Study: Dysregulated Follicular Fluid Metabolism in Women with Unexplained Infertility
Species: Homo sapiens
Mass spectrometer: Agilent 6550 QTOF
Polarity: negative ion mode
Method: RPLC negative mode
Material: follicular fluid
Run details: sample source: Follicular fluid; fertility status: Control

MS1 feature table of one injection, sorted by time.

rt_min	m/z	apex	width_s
0.20	407.8991	5.3e2	24
0.20	264.9896	4.8e2	11
0.22	272.9052	3.9e2	13
0.23	186.8720	3.9e2	5
0.23	214.9213	3.8e2	12
0.23	316.8754	2.7e2	9
0.25	130.9237	1.0e3	27
0.27	232.9194	8.3e2	11
0.27	252.9420	4.2e2	8
0.27	165.8333	4.2e2	14
0.30	133.8856	4.7e2	11
0.32	280.9812	3.5e2	16
0.32	253.8233	3.5e2	25
0.34	202.8265	3.8e2	7
0.34	118.0255	3.6e2	13
0.35	222.8407	5.0e2	14
0.35	190.9929	2.9e2	10
0.37	254.9380	6.0e2	14
0.37	242.9858	5.2e2	15
0.39	176.9164	4.6e2	12
0.39	230.9829	4.5e2	11
0.39	218.9883	3.5e2	5
0.39	126.9011	3.3e2	11
0.39	297.8201	3.0e2	16
0.42	192.8876	6.0e2	14
0.42	163.0007	3.5e2	11
0.42	117.9259	3.3e2	11
0.44	118.0286	6.1e2	33
0.44	256.7652	5.5e2	21
0.44	154.9895	2.7e2	11
0.45	130.9911	4.1e2	24
0.45	112.9054	3.7e2	19
0.49	242.9865	6.6e2	7
0.49	170.9880	3.8e2	8
0.51	252.9411	5.6e2	33
0.51	256.8207	4.6e2	52
0.51	190.8898	4.4e2	18
0.52	314.8773	6.7e2	51
0.52	182.9523	4.3e2	14
0.52	254.7685	3.1e2	11
0.54	232.9218	1.1e3	9
0.54	264.7793	5.4e2	26
0.54	200.9191	4.4e2	13
0.54	198.9990	2.8e2	14
0.56	234.9266	7.9e2	35
0.56	192.8830	6.3e2	32
0.56	258.8165	5.6e2	21
0.57	331.9184	6.2e2	28
0.59	134.9170	6.6e2	8
0.61	154.9517	6.2e2	7
0.62	170.9864	5.2e2	12
0.62	162.9998	4.3e2	12
0.62	260.7861	4.2e2	8
0.62	212.8912	3.7e2	7
0.62	144.9453	3.0e2	15
0.64	180.9879	7.3e2	42
0.64	177.8401	4.3e2	29
0.64	310.8815	3.3e2	7
0.64	133.8857	2.7e2	6
0.68	268.9102	7.4e2	26
0.68	157.9068	5.0e2	34
0.68	222.8407	3.8e2	17
0.69	130.9222	1.1e3	33
0.69	154.9452	6.8e2	9
0.69	280.9833	5.3e2	31
0.69	198.9489	4.5e2	10
0.71	122.8932	5.8e2	19
0.71	242.9824	4.2e2	8
0.71	272.9038	3.7e2	19
0.71	248.9959	3.4e2	6
0.73	254.9399	4.4e2	12
0.73	407.8977	4.2e2	18
0.73	220.9809	2.7e2	9
0.74	232.9204	1.1e3	17
0.74	176.9184	4.6e2	11
0.74	297.8190	4.0e2	14
0.74	270.8642	3.8e2	6
0.74	286.9112	3.4e2	17
0.74	186.8701	3.3e2	13
0.76	205.8371	6.5e2	50
0.76	210.9287	5.8e2	29
0.76	112.9032	3.0e2	17
0.76	146.9866	3.0e2	12
0.79	310.9115	4.0e2	8
0.81	158.9183	5.7e2	15
0.81	130.9908	4.9e2	7
0.86	174.9188	1.0e3	16
0.86	242.9857	6.1e2	14
0.86	256.7668	5.3e2	12
0.86	230.9850	5.1e2	12
0.86	220.9259	4.7e2	38
0.86	261.8120	4.7e2	10
0.86	266.8012	4.1e2	11
0.86	228.9886	3.6e2	10
0.86	258.7630	3.5e2	10
0.88	136.8641	5.5e2	6
0.88	217.8483	5.3e2	18
0.88	168.9476	4.1e2	7
0.90	184.8726	9.2e2	10
0.90	162.0179	6.4e2	15
0.90	332.9152	5.2e2	12
0.91	200.9198	3.5e2	8
0.93	184.8746	8.1e2	36
0.93	408.8989	5.2e2	45
0.93	115.9179	3.3e2	5
0.95	154.9461	8.0e2	7
0.95	179.8399	6.7e2	49
0.95	266.9858	4.0e2	11
0.95	253.8259	3.4e2	13
0.95	194.8812	2.9e2	6
0.96	258.8195	4.8e2	6
0.96	222.8401	4.5e2	5
0.98	192.8866	9.1e2	9
1.10	274.7894	4.0e3	16
1.10	740.4540	3.7e3	21
1.14	584.6012	2.7e3	28
1.14	144.9640	2.3e3	18
1.14	379.0804	2.0e3	24
1.14	135.0297	1.5e3	21
1.14	520.6005	1.5e3	29
1.14	286.7688	1.4e3	29
1.31	418.1022	3.1e3	18
1.31	284.7720	2.4e3	25
1.31	203.0780	1.9e3	18
1.31	518.6024	1.7e3	28
1.31	636.5184	1.6e3	28
1.31	282.7753	1.6e3	28
1.31	226.9742	1.6e3	29
1.31	516.6071	1.4e3	25
1.31	522.5995	1.3e3	28
1.31	694.4761	1.2e3	24
1.31	342.7311	1.2e3	28
1.39	480.0099	2.8e3	13
1.39	586.6035	2.0e3	25
1.39	121.0269	2.0e3	13
1.39	482.0067	1.9e3	15
1.39	528.6417	1.9e3	28
1.39	454.1257	1.7e3	13
1.39	597.9244	1.6e3	13
1.39	472.6821	1.4e3	32
1.39	537.9673	1.3e3	15
1.39	644.5609	1.2e3	24
1.39	414.7246	1.2e3	32
1.39	512.0363	1.2e3	17
1.39	254.9819	9.0e2	21
1.39	123.0437	7.6e2	13
1.44	410.7295	4.0e3	29
1.44	111.0070	3.7e3	28
1.44	468.6876	3.6e3	28
1.44	350.7739	3.6e3	27
1.44	114.0537	3.1e3	10
1.44	470.6843	3.0e3	25
1.44	199.0045	2.9e3	13
1.44	354.7679	2.8e3	30
1.44	408.7322	2.8e3	28
1.44	412.7261	2.5e3	30
1.44	296.8100	2.2e3	21
1.44	171.0650	1.9e3	13
1.44	526.6471	1.9e3	28
1.44	178.8951	1.9e3	16
1.44	466.6903	1.8e3	16
1.44	217.1059	1.2e3	15
1.44	209.9736	1.2e3	10
1.44	436.7429	1.1e3	10
1.44	320.8280	8.9e2	13
1.44	174.0379	8.9e2	10
1.44	194.0437	7.2e2	19
1.44	148.0394	6.3e2	13
1.50	245.0908	2.3e3	15
1.50	238.8496	1.3e3	15
1.50	127.0746	1.3e3	11
1.50	223.9535	1.2e3	8
1.50	251.0571	8.7e2	16
1.50	175.0949	8.2e2	12
1.50	368.7442	6.8e2	16
1.52	335.0200	1.8e3	14
1.52	323.0562	1.6e3	13
1.52	190.0518	1.2e3	12
1.52	381.0122	1.1e3	6
1.52	222.0284	9.5e2	10
1.52	259.0241	7.2e2	12
1.52	170.0415	6.8e2	20
1.56	379.0099	1.2e3	15
1.56	295.9616	9.5e2	9
1.56	259.9887	8.8e2	7
1.56	275.9648	7.3e2	6
1.56	438.9734	6.1e2	14
1.56	411.8811	5.7e2	7
1.56	231.0313	5.6e2	17
1.58	238.0035	2.2e3	9
1.58	173.0969	2.0e3	12
1.58	273.9696	1.5e3	13
1.58	293.9652	1.5e3	10
1.58	245.0463	1.3e3	22
1.58	257.9902	8.1e2	10
1.58	157.8608	8.1e2	130
1.58	209.0759	8.0e2	5
1.58	436.9782	7.4e2	6
1.58	314.9868	6.6e2	14
1.59	187.0954	2.2e3	15
1.59	170.8317	1.6e3	34
1.59	336.9924	5.7e2	12
1.59	115.9192	4.9e2	24
1.59	286.7991	4.9e2	17
1.59	259.1170	4.5e2	5
1.59	218.9841	4.2e2	8
1.61	156.9060	2.5e3	8
1.61	216.9068	1.5e3	13
1.61	228.8406	9.7e2	51
1.61	180.9881	7.2e2	24
1.61	262.9923	6.3e2	15
1.61	108.9005	5.2e2	16
1.61	173.8368	4.9e2	15
1.61	142.9465	4.8e2	16
1.61	210.8973	4.6e2	11
1.65	145.0856	1.3e3	11
1.65	230.8380	8.6e2	37
1.65	266.9859	8.0e2	28
1.65	144.0418	7.7e2	18
1.65	304.9909	6.4e2	15
1.65	220.9815	6.1e2	14
1.65	324.9909	6.1e2	19
1.65	268.9955	5.8e2	18
1.65	173.8410	5.6e2	9
1.65	338.1160	5.3e2	17
1.65	126.9019	4.6e2	18
1.65	320.7391	3.3e2	9
1.67	213.0186	3.1e3	32
1.67	369.9466	2.4e3	8
1.67	125.0167	1.3e3	10
1.67	168.0229	1.3e3	11
1.67	427.9031	9.5e2	11
1.67	328.1475	7.9e2	7
1.67	397.9578	7.1e2	7
1.67	195.0506	6.9e2	29
1.67	455.9151	6.6e2	9
1.67	274.9897	5.9e2	11
1.67	110.9033	5.8e2	13
1.67	200.9185	4.9e2	20
1.67	192.9283	4.6e2	8
1.67	433.9353	4.6e2	7
1.67	366.9913	4.6e2	13
1.67	365.9246	3.0e2	8
1.71	371.9425	2.9e3	10
1.71	134.8645	2.6e3	67
1.71	156.9134	2.5e3	26
1.71	198.0683	2.1e3	6
1.71	204.0375	1.9e3	13
1.71	429.9022	1.8e3	7
1.71	533.0495	1.5e3	7
1.71	254.0304	1.4e3	7
1.71	373.9412	1.4e3	8
1.71	141.8879	1.0e3	47
1.71	591.0072	9.0e2	7
1.71	475.0895	8.4e2	7
1.71	206.0332	8.4e2	6
1.71	140.9162	7.5e2	19
1.71	316.0199	7.4e2	8
1.71	423.8875	7.3e2	10
1.71	300.9910	7.1e2	26
1.71	415.1356	6.7e2	7
1.71	487.8606	6.7e2	8
1.71	208.9343	5.8e2	10
1.71	648.9632	5.4e2	8
1.71	339.0071	5.3e2	10
1.71	489.8556	5.2e2	8
1.71	650.9636	5.1e2	7
1.71	603.7750	4.8e2	6
1.74	156.8934	2.8e3	414
1.74	243.0302	1.3e3	21
1.74	559.0608	4.6e2	7
1.74	373.0089	4.3e2	6
1.76	132.8666	2.4e3	92
1.76	254.9848	7.4e2	22
1.76	270.9748	6.3e2	14
1.76	255.9833	3.9e2	4
1.76	136.0391	3.7e2	12
1.78	264.7782	9.3e2	73
1.78	241.1134	8.2e2	21
1.78	230.0543	7.6e2	35
1.78	170.9868	7.3e2	31
1.78	214.0215	6.4e2	18
1.78	158.8916	5.7e2	12
1.79	122.8920	6.4e2	71
1.79	320.7410	5.7e2	13
1.79	142.9913	4.4e2	10
1.79	208.9827	4.0e2	18
1.79	197.0039	3.6e2	12
1.79	410.7318	3.5e2	7
1.79	344.9777	3.2e2	5
1.81	154.9164	3.9e3	26
1.81	248.1108	1.4e3	21
1.81	172.8783	9.6e2	45
1.81	224.9774	6.1e2	4
1.81	245.0466	5.9e2	11
1.81	207.8351	5.3e2	23
1.81	350.1477	4.1e2	28
1.83	154.8960	3.9e3	401
1.83	240.9902	5.8e2	12
1.83	207.8307	5.7e2	30
1.83	186.8537	5.5e2	15
1.83	165.8359	4.2e2	59
1.84	133.0636	8.6e2	21
1.84	198.9218	6.5e2	36
1.84	177.8399	5.2e2	13
1.84	234.9296	4.5e2	6
1.84	184.8740	4.2e2	16
1.86	260.7838	9.1e2	83
1.86	134.9166	4.4e2	5
1.86	172.0961	3.9e2	15
1.86	296.9963	3.9e2	19
1.86	286.7934	2.9e2	7
1.88	192.8817	8.1e2	21
1.88	248.9795	6.1e2	7
1.88	179.8393	4.2e2	8
1.91	262.7808	1.3e3	31
1.91	377.0824	5.6e2	17
1.91	264.9888	4.3e2	7
1.91	168.9892	2.9e2	6
1.93	170.8812	2.5e3	46
1.93	201.1320	1.5e3	17
1.93	180.9859	6.6e2	11
1.93	220.9843	6.5e2	21
1.93	269.9591	5.8e2	13
1.93	333.1071	5.4e2	18
1.93	226.9906	4.8e2	17
1.93	335.1033	4.7e2	9
1.93	356.9957	3.8e2	16
1.93	200.9958	3.5e2	13
1.95	312.8790	1.9e3	17
1.95	150.8595	1.4e3	65
1.95	102.0539	7.7e2	8
1.95	311.8805	7.0e2	15
1.95	304.9747	4.1e2	12
1.95	261.1330	4.0e2	27
1.96	314.8772	1.9e3	12
1.96	178.0462	1.2e3	13
1.96	310.8789	8.1e2	14
1.96	262.9910	4.1e2	15
1.96	274.9929	3.8e2	12
2.00	204.8223	6.9e2	20
2.00	313.8771	6.1e2	61
2.00	324.9877	5.2e2	20
2.04	469.9394	8.3e2	9
2.04	131.8871	5.7e2	22
2.04	214.8739	4.7e2	12
2.04	323.0103	3.8e2	14
2.05	350.0275	3.4e3	9
2.05	354.0599	3.2e3	8
2.05	168.0395	3.0e3	11
2.05	352.0233	2.0e3	12
2.05	152.9936	1.5e3	12
2.05	467.9400	1.4e3	9
2.05	465.9436	1.4e3	12
2.05	302.0982	1.2e3	12
2.05	607.1297	1.2e3	5
2.05	136.8615	1.0e3	61
2.05	609.1253	8.6e2	5
2.05	665.0866	7.4e2	5
2.05	401.9693	6.3e2	8
2.05	224.9812	6.2e2	13
2.05	461.9247	5.3e2	8
2.05	412.0209	5.2e2	8
2.05	667.0835	5.0e2	7
2.05	547.0614	4.0e2	5
2.05	247.0004	3.9e2	7
2.07	407.9850	2.4e3	11
2.07	549.1702	1.2e3	7
2.07	173.1020	8.2e2	47
2.07	351.9792	7.3e2	8
2.07	183.1011	6.6e2	32
2.07	142.9422	6.1e2	34
2.07	525.9004	6.0e2	9
2.07	218.9853	5.9e2	25
2.07	551.1657	4.9e2	6
2.07	202.8011	3.8e2	19
2.11	266.9849	8.1e2	21
2.11	171.0047	7.6e2	7
2.11	280.9841	7.4e2	24
2.11	176.0392	5.6e2	9
2.11	276.9915	5.4e2	21
2.11	338.9985	4.6e2	12
2.11	318.9891	4.0e2	11
2.11	234.9975	3.0e2	8
2.12	110.9088	9.7e2	35
2.12	174.0424	7.1e2	12
2.12	202.8259	5.7e2	19
2.12	154.9918	5.5e2	7
2.12	254.9809	5.1e2	18
2.12	459.9291	4.6e2	7
2.12	330.9822	4.5e2	9
2.14	315.0069	9.9e2	36
2.14	212.8375	7.8e2	15
2.14	204.9856	6.4e2	8
2.14	129.8909	4.8e2	30
2.14	224.9929	3.7e2	13
2.14	170.9435	3.7e2	25
2.14	128.9940	3.0e2	6
2.16	200.9193	5.5e2	52
2.16	157.0850	4.5e2	27
